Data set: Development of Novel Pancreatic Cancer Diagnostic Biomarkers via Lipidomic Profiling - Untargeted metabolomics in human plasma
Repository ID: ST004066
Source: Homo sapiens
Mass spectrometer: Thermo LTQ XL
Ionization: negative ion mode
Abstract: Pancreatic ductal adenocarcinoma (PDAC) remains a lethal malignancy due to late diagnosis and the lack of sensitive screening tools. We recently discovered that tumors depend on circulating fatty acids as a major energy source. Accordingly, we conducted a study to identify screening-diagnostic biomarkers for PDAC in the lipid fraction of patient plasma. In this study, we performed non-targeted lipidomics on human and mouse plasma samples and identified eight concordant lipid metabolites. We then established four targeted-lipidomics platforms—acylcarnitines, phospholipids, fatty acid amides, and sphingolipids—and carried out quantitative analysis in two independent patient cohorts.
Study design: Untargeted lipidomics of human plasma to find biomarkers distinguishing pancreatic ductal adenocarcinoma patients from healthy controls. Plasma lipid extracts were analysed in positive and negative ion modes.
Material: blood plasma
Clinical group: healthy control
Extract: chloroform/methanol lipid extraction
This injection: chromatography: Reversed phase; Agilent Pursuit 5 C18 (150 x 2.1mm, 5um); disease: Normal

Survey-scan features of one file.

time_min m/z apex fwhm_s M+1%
4.17 301.2 1.8e5 4 -
4.19 271.2 5.8e5 5 16
4.21 334.3 8.4e4 2 -
4.21 451.3 5.3e4 4 -
4.25 436.3 5.7e4 3 -
4.26 524.3 8.4e4 4 -
4.28 201.1 5.0e4 10 -
4.30 297.2 6.1e4 4 -
4.30 229.2 4.6e4 10 -
4.31 465.3 1.5e5 7 -
4.31 103.0 1.3e5 18 -
4.31 360.3 9.0e4 3 -
4.31 316.9 6.7e4 8 -
4.31 175.0 6.4e4 10 -
4.31 554.3 6.2e4 3 -
4.31 238.9 5.5e4 6 -
4.31 339.3 4.5e4 3 -
4.37 526.3 7.0e4 4 -
4.38 327.2 1.4e6 4 25
4.38 363.2 4.1e5 4 23
4.38 395.2 1.5e5 5 -
4.38 365.2 1.3e5 4 -
4.38 283.2 7.7e4 2 -
4.39 735.6 9.7e4 7 -
4.40 660.5 7.1e4 4 -
4.44 303.2 2.4e5 5 -
4.44 659.5 1.6e5 8 -
4.44 479.4 1.3e5 8 -
4.44 285.2 5.1e4 3 -
4.47 349.3 1.4e6 4 21
4.47 113.0 1.0e6 21 -
4.47 351.3 4.2e5 4 -
4.47 181.0 2.3e5 19 -
4.47 249.0 2.2e5 5 -
4.47 359.3 3.1e5 4 -
4.48 396.2 1.6e5 5 -
4.49 279.2 6.2e5 4 17
4.49 341.3 1.3e5 16 -
4.50 299.3 2.4e5 4 -
4.50 341.3 2.4e5 6 -
4.50 313.3 2.0e5 6 -
4.50 369.3 7.8e4 3 -
4.50 734.4 7.2e4 6 -
4.51 363.2 1.4e5 2 -
4.52 480.3 2.2e5 5 -
4.53 329.2 1.5e5 3 -
4.54 568.4 1.2e6 5 28
4.55 744.4 9.1e4 3 -
4.55 558.3 7.0e4 3 -
4.56 213.0 7.6e4 12 -
4.58 465.3 7.7e5 8 29
4.58 187.1 6.8e4 9 -
4.58 159.1 5.1e4 6 -
4.59 173.1 1.3e5 10 -
4.59 91.0 7.4e4 10 -
4.59 201.1 5.7e4 8 -
4.59 145.1 5.1e4 6 -
4.60 229.2 5.1e4 10 -
4.61 493.4 7.9e4 10 -
4.61 243.2 4.5e4 5 -
4.61 215.2 3.9e4 3 -
4.66 479.3 9.3e4 6 -
4.69 103.0 1.0e5 9 -
4.71 299.3 1.9e5 7 -
4.71 363.3 1.4e5 2 -
4.72 441.3 1.1e5 3 -
4.72 507.4 8.8e4 8 -
4.72 297.2 7.9e4 5 -
4.73 113.0 1.3e6 16 -
4.73 316.9 1.4e5 12 -
4.73 313.3 1.2e5 10 -
4.73 353.3 8.5e4 9 -
4.73 339.3 6.7e4 6 -
4.73 175.0 6.1e4 6 -
4.74 255.2 3.6e5 4 -
4.74 249.0 3.2e5 12 -
4.74 355.3 2.5e5 11 -
4.74 325.3 9.3e4 5 -
4.74 367.3 8.0e4 8 -
4.75 327.3 4.4e5 5 23
4.82 281.2 8.8e5 4 19
4.82 369.3 2.0e5 14 -
4.82 493.3 1.3e5 5 -
4.82 409.4 8.8e4 5 -
4.82 381.3 7.0e4 10 -
4.82 139.0 6.9e4 14 -
4.83 181.0 3.3e5 12 -
4.83 317.2 1.1e5 3 -
4.85 397.4 9.9e4 7 -
4.87 393.3 1.8e5 6 -
4.87 334.3 1.5e5 4 -
4.89 257.2 4.6e4 3 -
4.90 243.2 5.3e4 3 -
4.91 173.1 1.4e5 21 -
4.91 187.1 7.9e4 15 -
4.91 201.1 6.6e4 4 -
4.91 229.2 6.5e4 4 -
4.93 169.0 5.5e4 5 -
4.96 377.3 1.6e6 5 22
4.96 379.3 5.3e5 5 20
4.97 387.3 3.9e5 5 23
4.97 404.3 2.8e5 5 -
4.98 238.9 5.8e4 7 -
5.00 346.2 7.4e5 5 19
5.00 564.3 6.4e5 6 35
5.02 130.0 6.2e4 5 -
5.03 103.0 1.2e5 12 -
5.06 159.1 4.6e4 11 -
5.11 229.2 6.5e4 13 -
5.11 465.3 4.0e4 4 -
5.12 201.1 6.1e4 13 -
5.12 271.2 4.3e4 12 -
5.15 658.5 4.3e4 2 -
5.15 250.1 3.6e4 9 -
5.16 187.1 7.2e4 9 -
5.16 169.0 5.8e4 19 -
5.16 257.2 4.9e4 11 -
5.16 293.2 4.1e4 12 -
5.24 527.3 6.2e4 3 -
5.28 113.0 1.2e6 8 -
5.28 181.0 2.5e5 9 -
5.28 249.0 2.2e5 9 -
5.28 383.4 1.6e5 15 -
5.28 397.4 1.3e5 16 -
5.28 411.4 1.3e5 8 -
5.28 139.0 1.0e5 20 -
5.28 341.3 8.2e4 16 -
5.28 316.9 7.4e4 8 -
5.29 381.3 5.3e4 4 -
5.30 283.3 6.0e5 5 19
5.30 329.3 1.3e5 5 -
5.30 370.3 1.2e5 5 -
5.32 367.2 1.5e5 4 -
5.33 374.3 1.7e5 5 -
5.34 372.3 5.4e5 5 23
5.34 353.3 1.0e5 6 -
5.38 173.1 1.7e5 6 -
5.38 201.1 9.1e4 8 -
5.38 145.1 6.9e4 4 -
5.38 159.1 6.9e4 5 -
5.40 187.1 1.1e5 11 -
5.42 213.0 9.8e4 123 -
5.42 229.2 9.5e4 9 -
5.42 215.2 6.8e4 10 -
5.42 257.2 7.9e4 9 -
5.42 285.2 7.1e4 12 -
5.44 369.3 1.9e5 7 -
5.44 243.2 8.7e4 11 -
5.44 293.2 7.8e4 11 -
5.44 271.2 7.8e4 10 -
5.44 299.3 7.4e4 17 -
5.44 313.3 6.6e4 7 -
5.44 425.4 6.5e4 3 -
5.44 327.3 6.3e4 24 -
5.45 405.3 7.0e4 4 -
5.47 447.4 4.9e4 3 -
5.48 117.0 7.6e4 9 -
5.48 419.3 5.7e4 3 -
5.48 433.3 5.5e4 3 -
5.51 885.5 2.0e5 12 53
5.52 201.1 4.3e4 9 -
5.55 91.0 5.9e4 14 -
5.56 861.5 5.6e4 13 -
5.60 169.0 7.3e4 101 -
5.75 215.2 4.7e4 37 -
5.75 425.4 3.5e4 8 -
5.75 313.3 3.4e4 8 -
5.78 355.3 4.6e4 5 -
5.78 299.3 4.1e4 30 -
5.79 201.1 6.0e4 30 -
5.79 229.2 5.9e4 34 -
5.79 381.3 4.1e4 3 -
5.82 243.2 4.8e4 29 -
5.84 103.0 6.8e4 21 -
5.84 130.0 5.6e4 15 -
5.89 157.0 3.1e4 15 -
5.89 238.9 2.8e4 6 -
5.90 249.0 9.7e4 18 -
5.91 316.9 4.0e4 9 -
5.94 729.6 4.6e4 6 -
5.95 181.0 1.1e5 25 -
5.95 699.6 4.2e4 3 -
5.97 187.1 6.3e4 18 -
6.03 719.5 1.7e5 7 38
6.05 397.4 3.1e4 8 -
6.06 653.6 8.1e4 7 49
6.06 145.1 5.3e4 60 -
6.06 643.6 4.9e4 5 -
6.14 91.0 4.2e4 12 -
6.15 745.5 2.0e5 8 45
6.23 159.1 4.3e4 67 -
6.23 103.0 3.2e4 14 -
6.26 187.1 5.7e4 4 -
6.27 249.0 5.6e4 15 -
6.27 157.0 3.5e4 18 -
6.30 187.1 5.0e4 6 -
6.32 130.0 2.3e4 10 -
6.36 733.5 4.8e4 7 40
6.40 774.5 3.8e4 7 -
6.42 187.1 6.0e4 7 -
6.44 800.5 3.2e4 4 -
6.45 138.0 2.8e4 39 -
6.51 251.1 1.5e4 11 -
6.54 824.5 1.4e5 9 48
6.55 250.1 9.6e4 23 -
6.55 163.0 1.5e4 50 -
6.56 155.0 4.7e4 21 -
6.56 129.0 2.7e4 11 -
6.56 103.0 2.5e4 7 -
6.56 111.0 2.2e4 9 -
6.56 239.1 2.0e4 13 -
6.62 800.5 3.1e4 6 50
6.62 826.6 2.5e4 11 -
6.67 145.7 1.0e4 5 -
6.69 747.6 3.2e5 8 41
6.69 737.5 1.3e4 6 -
6.82 850.6 7.5e4 9 55
6.89 776.5 2.4e4 7 48
6.90 103.0 3.6e4 19 -
6.94 582.5 3.2e4 7 -
6.97 826.6 1.1e5 7 50
7.05 803.6 5.5e4 15 -
7.06 129.0 3.4e4 33 -
7.19 802.6 1.2e5 16 -
7.19 804.6 1.7e4 12 -
7.23 746.5 1.5e4 6 -
7.27 187.1 2.7e4 37 -
7.29 111.0 2.0e4 28 -
7.32 852.6 2.6e4 4 -
7.35 772.5 4.4e4 5 -
7.35 127.0 3.1e4 3 -
7.35 293.2 2.6e4 8 -
7.36 722.5 2.1e5 6 44
7.36 828.6 5.8e4 19 -
7.36 495.3 5.2e4 11 -
7.36 187.1 2.7e4 5 -
7.43 469.3 3.2e4 9 -
7.43 829.6 3.2e4 17 -
7.46 113.0 1.8e6 7 2
7.47 257.2 3.5e4 14 -
7.48 748.5 1.9e5 7 51
7.48 141.0 4.8e4 11 -
7.48 381.4 4.7e4 11 -
7.48 130.0 4.3e4 4 -
7.48 395.4 4.1e4 11 -
7.48 423.4 3.9e4 11 -
7.48 285.2 3.6e4 13 -
7.48 409.4 3.5e4 11 -
7.48 243.2 3.4e4 7 -
7.48 127.0 3.2e4 4 -
7.48 271.2 3.0e4 15 -
7.48 698.5 5.1e4 4 -
7.48 201.1 4.1e4 22 -
7.48 299.3 4.0e4 13 -
7.48 139.0 3.4e4 6 -
7.48 293.2 3.3e4 6 -
7.51 187.1 4.7e4 10 -
7.51 229.2 4.2e4 15 -
7.51 157.0 4.1e4 6 -
7.55 786.6 2.9e4 5 -
7.57 159.1 2.7e4 8 -
7.58 812.6 3.7e4 6 42
7.61 163.0 1.4e4 22 -
7.62 775.6 8.3e4 7 42
7.62 838.6 1.6e4 4 -
7.68 778.6 3.2e4 6 37
7.70 878.6 2.2e4 7 -
7.84 804.6 1.3e5 13 48
7.96 854.6 6.8e4 9 49
7.98 250.1 9.3e4 70 16
7.98 103.0 4.3e4 23 -
8.00 113.0 1.6e5 8 -
8.00 155.0 6.4e4 79 -
8.00 129.0 4.3e4 40 -
8.00 111.0 2.6e4 36 -
8.00 159.1 2.5e4 15 -
8.00 243.2 1.4e4 18 -
8.00 215.2 1.3e4 16 -
8.17 830.6 1.1e5 19 48
8.36 249.0 2.5e4 8 -
8.38 219.0 2.2e4 45 -
8.40 157.0 2.2e4 10 -
8.41 91.0 4.2e4 4 -
8.41 750.5 3.8e4 8 51
8.41 138.0 3.1e4 51 -
8.41 131.1 2.7e4 49 -
8.41 103.0 2.3e4 7 -
8.41 257.2 1.9e4 19 -
8.50 129.0 2.5e4 12 -
8.50 239.1 2.0e4 66 -
8.52 856.6 7.5e4 12 50
8.65 293.2 1.9e4 8 -
8.66 159.1 3.7e4 51 -
8.66 130.0 2.6e4 12 -
8.66 215.2 2.4e4 47 -
8.66 243.2 2.3e4 46 -
8.66 257.2 2.1e4 18 -
8.67 145.1 4.2e4 52 -
8.67 271.2 1.8e4 9 -
8.69 181.0 7.0e4 23 -
8.70 249.0 5.4e4 14 -
8.70 157.0 2.7e4 21 -
8.75 103.0 3.6e4 22 -
8.87 803.6 6.9e4 10 48
8.94 239.1 1.8e4 32 -
9.00 829.6 3.9e4 22 -
9.01 832.6 6.0e4 13 50
9.06 111.0 2.3e4 16 -
9.06 129.0 2.2e4 23 -
9.06 830.6 2.0e4 17 -
9.07 163.0 1.5e4 16 -
9.15 855.7 5.9e4 16 55
9.38 173.1 1.0e5 65 -
9.38 187.1 5.3e4 25 -
9.38 215.2 3.2e4 63 -
9.38 271.2 2.3e4 21 -
9.52 91.0 3.4e4 13 -
9.55 131.1 2.3e4 8 -
9.63 187.1 5.0e4 7 -
9.64 139.0 2.3e4 32 -
9.74 271.2 1.9e4 10 -
9.79 257.2 2.7e4 60 -
9.96 201.1 4.2e4 63 -
9.96 229.2 3.6e4 64 -
9.96 243.2 2.9e4 59 -
9.96 293.2 2.7e4 58 -
9.97 181.0 1.4e5 58 -
9.97 187.1 5.3e4 34 -
10.03 113.0 6.9e5 63 -
10.03 157.0 3.4e4 62 -
10.03 105.0 3.4e4 22 -
10.03 243.2 2.6e4 14 -
10.03 227.0 2.0e4 6 -
10.10 103.0 8.6e4 52 -
10.10 130.0 7.5e4 49 -
10.11 249.0 1.3e5 57 -
10.11 316.9 5.3e4 37 -
10.11 175.0 4.8e4 52 -
10.11 238.9 4.0e4 32 -
10.29 129.0 1.7e4 12 -
10.31 832.7 2.9e4 17 -
10.32 115.1 1.1e4 7 -
10.33 91.0 4.0e4 24 -
10.34 831.7 5.9e4 18 -
10.38 857.7 9.6e4 19 49
10.43 111.0 2.0e4 16 -
10.60 243.2 2.2e4 22 -
10.64 131.1 2.1e4 27 -
10.74 91.0 3.1e4 4 -
10.74 138.0 2.4e4 32 -
10.74 215.2 2.3e4 22 -
10.79 666.6 4.6e4 14 -
10.87 692.6 5.6e4 13 45
10.87 682.6 3.1e4 8 -
10.97 157.0 3.1e4 90 -
11.13 105.0 3.5e4 33 -
11.13 242.9 3.2e4 24 -
11.13 170.9 2.5e4 22 -
11.13 139.0 2.5e4 18 -
11.18 692.6 2.3e4 8 -
11.28 257.2 2.6e4 27 -
11.30 159.1 3.2e4 26 -
11.30 293.2 2.7e4 13 -
11.30 138.0 2.5e4 16 -
11.42 215.2 2.9e4 49 -
11.46 845.7 3.1e4 12 -
11.70 139.0 2.5e4 18 -
11.79 139.0 2.7e4 30 -
11.80 130.0 9.9e4 84 -
11.80 105.0 4.0e4 49 -
11.83 680.6 3.8e4 10 -
11.87 670.6 3.0e4 10 -
12.03 249.0 1.7e5 58 -
12.03 316.9 7.3e4 48 -
12.03 238.9 5.7e4 48 -
12.03 243.0 3.6e4 66 -
12.03 306.9 3.2e4 36 -
12.04 170.9 3.5e4 47 -
12.20 157.0 2.3e4 37 -
12.35 243.2 2.6e4 11 -
12.35 293.2 2.0e4 6 -
12.37 138.0 2.5e4 14 -
12.48 859.7 5.0e4 20 56
12.63 201.1 3.8e4 134 -
12.63 229.2 3.5e4 131 -
12.63 159.1 3.3e4 20 -
12.63 215.2 2.8e4 27 -
12.63 243.2 2.8e4 9 -
12.63 257.2 2.5e4 27 -
12.64 293.2 2.3e4 9 -
12.99 711.6 2.8e4 9 -
13.00 694.6 8.7e4 14 50
13.00 684.6 7.6e4 15 43
13.04 157.0 2.5e4 10 -
13.31 147.0 2.3e4 13 -
13.32 187.1 4.1e4 237 -
13.55 145.1 2.9e4 68 -
13.56 201.1 3.4e4 216 -
13.56 229.2 2.8e4 89 -
13.73 147.0 2.0e4 8 -
